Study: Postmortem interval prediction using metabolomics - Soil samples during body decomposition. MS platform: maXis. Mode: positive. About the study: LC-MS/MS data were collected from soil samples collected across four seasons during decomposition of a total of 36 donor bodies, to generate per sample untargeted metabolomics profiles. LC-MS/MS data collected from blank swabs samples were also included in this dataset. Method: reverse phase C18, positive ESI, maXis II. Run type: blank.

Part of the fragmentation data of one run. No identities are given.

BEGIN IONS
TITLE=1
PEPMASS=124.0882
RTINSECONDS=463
123.0551 9
123.0920 9
123.9652 13
124.0424 7
124.0888 100
END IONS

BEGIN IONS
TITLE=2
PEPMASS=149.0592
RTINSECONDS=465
105.0266 17
149.0582 100
END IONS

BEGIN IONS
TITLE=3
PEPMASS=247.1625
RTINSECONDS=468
124.0594 33
124.0813 44
125.0618 19
166.1103 15
189.2233 6
203.1332 24
205.2158 4
211.0913 14
247.1655 100
END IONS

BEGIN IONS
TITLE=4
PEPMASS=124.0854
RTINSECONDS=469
107.0741 11
124.0844 100
END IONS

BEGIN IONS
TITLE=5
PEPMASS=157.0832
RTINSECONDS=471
133.9729 9
157.0825 100
END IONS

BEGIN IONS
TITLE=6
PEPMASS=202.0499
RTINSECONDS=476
185.0255 14
202.0468 100
END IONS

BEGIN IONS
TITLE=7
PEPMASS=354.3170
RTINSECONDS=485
78.9945 3
95.0048 2
95.0206 4
102.0542 3
111.0580 3
113.0407 4
113.0727 3
127.0929 3
131.0914 8
147.0808 4
149.0897 3
161.1029 2
163.1347 6
167.1336 3
227.1959 2
233.2013 2
235.2326 3
243.1915 3
253.2888 3
261.1666 3
283.1504 2
295.2829 2
297.2624 3
313.2878 17
331.2957 94
332.2372 2
332.3059 32
333.3102 4
337.3171 3
348.0903 2
349.3076 14
349.6787 3
350.0875 3
350.1858 4
350.3305 3
354.3159 100
END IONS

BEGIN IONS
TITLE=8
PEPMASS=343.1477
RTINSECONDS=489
96.0888 8
105.0353 17
163.0731 100
164.0712 17
273.0297 8
276.1088 8
341.0201 7
341.1821 7
341.2554 13
END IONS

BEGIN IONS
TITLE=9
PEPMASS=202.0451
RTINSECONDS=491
201.0759 26
201.1059 10
202.0173 24
202.0471 100
202.1649 5
END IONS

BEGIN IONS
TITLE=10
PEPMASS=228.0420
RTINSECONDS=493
82.9309 6
113.0294 7
150.0690 2
159.0692 4
210.0399 7
228.0426 100
END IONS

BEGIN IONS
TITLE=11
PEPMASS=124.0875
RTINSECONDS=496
123.0628 7
123.0837 9
123.9665 28
124.0873 100
END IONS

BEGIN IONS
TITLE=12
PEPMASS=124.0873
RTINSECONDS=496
123.0936 5
123.9620 8
124.0481 14
124.0863 100
END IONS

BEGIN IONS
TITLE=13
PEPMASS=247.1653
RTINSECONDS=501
80.8674 4
95.0077 12
124.0665 24
124.0897 100
148.0820 11
189.0450 15
230.1812 20
247.1628 75
END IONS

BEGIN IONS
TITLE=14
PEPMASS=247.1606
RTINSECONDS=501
124.0872 100
164.0719 4
181.0728 3
195.0914 3
206.0463 8
206.1429 15
206.8240 2
END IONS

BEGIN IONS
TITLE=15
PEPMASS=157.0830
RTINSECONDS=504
93.4158 4
157.0830 100
END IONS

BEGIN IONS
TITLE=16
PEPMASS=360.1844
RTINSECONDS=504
163.0421 7
163.0761 100
164.0522 19
164.0786 27
291.1630 8
316.0954 12
343.1732 3
357.0464 4
END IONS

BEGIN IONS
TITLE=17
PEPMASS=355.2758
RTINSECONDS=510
203.1119 10
233.0847 10
321.2520 9
331.2918 21
332.3008 7
339.2152 8
353.2633 10
355.2791 100
END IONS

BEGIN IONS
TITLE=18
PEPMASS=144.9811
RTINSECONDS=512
121.9385 6
121.9664 61
131.9646 17
144.9794 100
END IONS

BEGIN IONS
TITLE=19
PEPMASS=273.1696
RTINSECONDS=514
133.0963 11
171.1252 17
176.0720 8
206.8904 16
256.1484 12
273.1706 100
END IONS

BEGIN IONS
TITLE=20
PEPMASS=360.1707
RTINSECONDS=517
89.0608 8
158.1138 4
163.0401 7
163.0736 100
163.1339 7
164.0775 29
221.1246 6
309.1543 6
323.1728 4
343.1581 10
344.1714 3
358.0895 7
END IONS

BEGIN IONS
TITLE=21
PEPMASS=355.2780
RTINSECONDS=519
110.0811 21
147.0953 90
165.0846 51
261.1031 79
268.2034 100
336.0435 62
337.2827 42
351.8068 32
353.1868 35
353.2704 39
END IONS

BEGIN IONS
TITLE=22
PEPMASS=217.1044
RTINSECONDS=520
169.9488 8
173.1675 5
217.1062 100
END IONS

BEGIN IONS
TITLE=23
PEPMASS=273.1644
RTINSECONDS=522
252.8694 12
273.1629 100
END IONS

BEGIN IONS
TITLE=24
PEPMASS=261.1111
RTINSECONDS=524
167.0533 19
183.1147 20
203.1074 100
259.1355 54
END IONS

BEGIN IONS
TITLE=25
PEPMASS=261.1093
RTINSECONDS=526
259.2563 6
261.1124 100
END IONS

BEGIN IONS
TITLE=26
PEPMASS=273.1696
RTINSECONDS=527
215.0954 13
254.2568 12
257.1170 9
273.1691 100
END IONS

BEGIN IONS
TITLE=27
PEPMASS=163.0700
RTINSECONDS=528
107.0781 100
END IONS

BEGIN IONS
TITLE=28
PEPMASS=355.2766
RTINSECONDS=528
80.9519 100
189.9373 73
308.2783 61
353.1341 43
353.2589 91
END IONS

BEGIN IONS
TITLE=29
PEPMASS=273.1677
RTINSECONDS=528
238.1297 15
273.1679 100
END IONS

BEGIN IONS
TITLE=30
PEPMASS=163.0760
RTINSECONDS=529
91.7732 5
163.0773 100
END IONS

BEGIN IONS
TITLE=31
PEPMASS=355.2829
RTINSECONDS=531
142.1190 9
190.9005 7
222.0557 11
282.2688 10
286.0055 5
287.2034 3
311.1714 7
337.2132 8
339.3456 6
353.0963 7
353.1795 8
353.2188 8
353.2451 14
355.2799 100
END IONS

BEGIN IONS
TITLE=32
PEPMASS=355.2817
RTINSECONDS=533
81.0222 3
180.9940 8
188.8907 8
222.0494 6
310.8271 9
311.1626 4
321.2050 9
337.2900 8
341.0765 9
353.0487 5
353.1884 6
355.2844 100
END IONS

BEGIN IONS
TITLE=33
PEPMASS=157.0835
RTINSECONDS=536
140.0555 3
157.0805 100
END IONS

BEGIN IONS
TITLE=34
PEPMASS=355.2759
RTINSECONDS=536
131.0614 11
183.9063 3
256.1902 3
298.1915 8
311.3102 5
321.2307 6
338.3318 12
352.4184 3
353.1912 5
355.2792 100
END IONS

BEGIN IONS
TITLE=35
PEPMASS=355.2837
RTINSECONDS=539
225.1012 2
281.1732 6
326.9919 10
331.3050 10
338.3615 14
353.1681 4
353.2020 7
353.2476 9
355.2795 100
END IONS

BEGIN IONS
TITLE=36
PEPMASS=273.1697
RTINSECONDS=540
232.0784 55
237.1597 92
254.2006 100
255.1416 96
271.1212 84
END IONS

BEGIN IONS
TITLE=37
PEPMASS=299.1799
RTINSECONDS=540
159.0783 18
180.9166 20
183.1069 12
253.1754 6
281.2181 8
281.2387 10
299.1807 100
END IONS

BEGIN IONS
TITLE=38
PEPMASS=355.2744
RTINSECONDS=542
250.0606 56
255.0827 48
272.1530 65
307.6711 21
317.2837 31
337.2560 38
352.9152 28
353.1824 100
353.2591 38
353.3003 45
353.3585 45
END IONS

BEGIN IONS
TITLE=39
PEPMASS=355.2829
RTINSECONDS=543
177.0889 13
241.2080 4
276.1660 7
279.1993 8
297.8966 8
338.3452 6
351.8052 4
353.2180 15
355.2826 100
END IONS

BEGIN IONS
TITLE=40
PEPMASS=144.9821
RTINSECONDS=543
103.9629 4
108.8793 4
121.9662 61
123.8390 3
123.9739 6
131.9606 5
144.9807 100
END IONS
